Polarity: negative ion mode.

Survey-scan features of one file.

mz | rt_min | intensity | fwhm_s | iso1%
466.355 | 17.55 | 1.4e2 | 8 | -
698.510 | 17.56 | 9.2e1 | 4 | -
916.681 | 17.56 | 8.7e1 | 6 | -
965.803 | 17.60 | 1.5e2 | 23 | -
203.873 | 17.60 | 1.5e2 | 5 | -
114.939 | 17.61 | 2.8e2 | 6 | -
205.872 | 17.61 | 1.3e2 | 5 | -
1101.838 | 17.61 | 9.9e1 | 16 | 74
981.790 | 17.62 | 9.4e1 | 15 | -
669.498 | 17.63 | 1.0e3 | 6 | 53
465.345 | 17.64 | 2.6e2 | 10 | 36
685.516 | 17.65 | 3.7e2 | 7 | 45
966.805 | 17.65 | 1.4e2 | 20 | -
999.821 | 17.65 | 1.1e2 | 24 | 79
951.788 | 17.66 | 1.0e2 | 16 | -
683.510 | 17.67 | 2.1e2 | 15 | -
980.792 | 17.67 | 1.5e2 | 16 | -
965.800 | 17.67 | 1.9e2 | 20 | -
886.687 | 17.68 | 1.8e2 | 12 | -
1149.880 | 17.68 | 9.9e1 | 16 | 64
1122.885 | 17.69 | 1.3e2 | 10 | -
466.349 | 17.70 | 9.0e1 | 7 | 47
529.430 | 17.71 | 4.7e2 | 7 | 43
885.681 | 17.72 | 2.5e2 | 12 | -
1091.850 | 17.72 | 1.2e2 | 6 | 81
684.511 | 17.72 | 9.8e1 | 22 | -
966.799 | 17.73 | 1.3e2 | 4 | 49
915.665 | 17.74 | 2.4e2 | 10 | 70
697.487 | 17.75 | 2.3e3 | 5 | 49
719.469 | 17.75 | 1.6e2 | 6 | 54
798.428 | 17.75 | 9.9e1 | 5 | -
797.414 | 17.76 | 1.9e2 | 3 | 51
719.478 | 17.76 | 1.6e2 | 5 | 53
901.682 | 17.76 | 1.1e2 | 20 | -
613.434 | 17.77 | 2.7e2 | 4 | -
887.675 | 17.77 | 2.0e2 | 10 | 60
1122.876 | 17.77 | 1.4e2 | 6 | -
805.628 | 17.78 | 9.6e1 | 14 | -
192.933 | 17.82 | 2.5e2 | 2 | -
578.717 | 17.82 | 2.4e2 | 2 | -
461.793 | 17.82 | 2.2e2 | 4 | -
691.639 | 17.82 | 1.8e2 | 2 | -
734.599 | 17.82 | 1.7e2 | 2 | -
576.718 | 17.82 | 1.6e2 | 3 | -
689.644 | 17.82 | 1.5e2 | 3 | -
845.555 | 17.82 | 1.5e2 | 3 | -
494.786 | 17.82 | 1.4e2 | 3 | -
796.580 | 17.82 | 1.3e2 | 2 | -
614.708 | 17.82 | 1.1e2 | 3 | -
954.482 | 17.82 | 1.1e2 | 3 | -
679.643 | 17.82 | 1.0e2 | 3 | -
1071.391 | 17.82 | 9.8e1 | 3 | -
190.931 | 17.83 | 8.2e2 | 3 | -
146.940 | 17.83 | 4.2e2 | 4 | -
650.656 | 17.83 | 2.3e2 | 3 | -
763.579 | 17.83 | 1.7e2 | 5 | -
535.725 | 17.83 | 1.6e2 | 3 | -
504.728 | 17.83 | 1.5e2 | 3 | -
274.862 | 17.83 | 1.3e2 | 3 | -
344.863 | 17.83 | 1.2e2 | 4 | -
114.949 | 17.83 | 1.2e2 | 3 | -
849.530 | 17.83 | 1.2e2 | 3 | -
388.799 | 17.83 | 1.1e2 | 2 | -
417.807 | 17.83 | 1.1e2 | 4 | -
605.678 | 17.83 | 1.0e2 | 4 | -
508.732 | 17.83 | 9.9e1 | 4 | -
807.556 | 17.83 | 8.9e1 | 4 | -
611.714 | 17.83 | 2.7e2 | 3 | -
420.792 | 17.83 | 2.6e2 | 4 | -
582.719 | 17.83 | 1.8e2 | 3 | -
699.639 | 17.83 | 1.7e2 | 3 | -
537.723 | 17.83 | 1.5e2 | 3 | -
180.904 | 17.83 | 1.5e2 | 4 | -
347.802 | 17.83 | 1.1e2 | 3 | -
391.790 | 17.83 | 1.1e2 | 4 | -
492.726 | 17.83 | 9.5e1 | 3 | -
418.801 | 17.83 | 9.4e1 | 3 | -
162.936 | 17.83 | 9.0e1 | 3 | -
376.803 | 17.83 | 8.6e1 | 4 | -
230.874 | 17.83 | 8.3e1 | 3 | -
102.950 | 17.84 | 3.3e2 | 4 | -
307.857 | 17.84 | 2.1e2 | 6 | -
218.873 | 17.84 | 1.7e2 | 4 | -
566.720 | 17.84 | 1.5e2 | 3 | -
541.719 | 17.84 | 1.4e2 | 3 | -
755.580 | 17.84 | 9.7e1 | 2 | -
263.870 | 17.85 | 1.9e2 | 4 | -
217.866 | 17.85 | 1.6e2 | 3 | -
174.882 | 17.85 | 1.1e2 | 7 | -
716.634 | 17.85 | 9.0e1 | 3 | -
638.647 | 17.85 | 8.8e1 | 3 | -
336.862 | 17.85 | 8.6e1 | 4 | -
136.912 | 17.87 | 9.6e1 | 9 | -
162.841 | 17.89 | 4.3e2 | 3 | -
125.877 | 17.89 | 2.2e2 | 3 | -
127.874 | 17.89 | 1.5e2 | 3 | -
126.885 | 17.89 | 1.3e2 | 2 | -
160.847 | 17.89 | 2.5e2 | 3 | -
141.871 | 17.89 | 1.5e2 | 3 | -
143.870 | 17.89 | 1.1e2 | 3 | -
122.896 | 17.90 | 1.0e2 | 3 | -
116.931 | 17.91 | 9.8e1 | 6 | -
654.650 | 17.93 | 9.3e1 | 9 | -
611.709 | 17.94 | 8.5e1 | 4 | -
716.640 | 17.94 | 9.4e1 | 6 | -
262.863 | 17.95 | 1.5e2 | 14 | -
420.796 | 17.95 | 8.3e1 | 5 | -
102.951 | 17.97 | 2.4e2 | 16 | -
307.861 | 17.97 | 2.0e2 | 14 | 14
146.941 | 17.97 | 1.9e2 | 14 | -
570.713 | 17.97 | 1.4e2 | 13 | -
615.711 | 17.97 | 8.8e1 | 8 | -
453.790 | 17.98 | 1.2e2 | 12 | -
190.931 | 17.99 | 2.5e2 | 13 | 9
570.719 | 17.99 | 1.5e2 | 4 | -
218.873 | 17.99 | 1.1e2 | 14 | -
541.710 | 17.99 | 9.4e1 | 14 | -
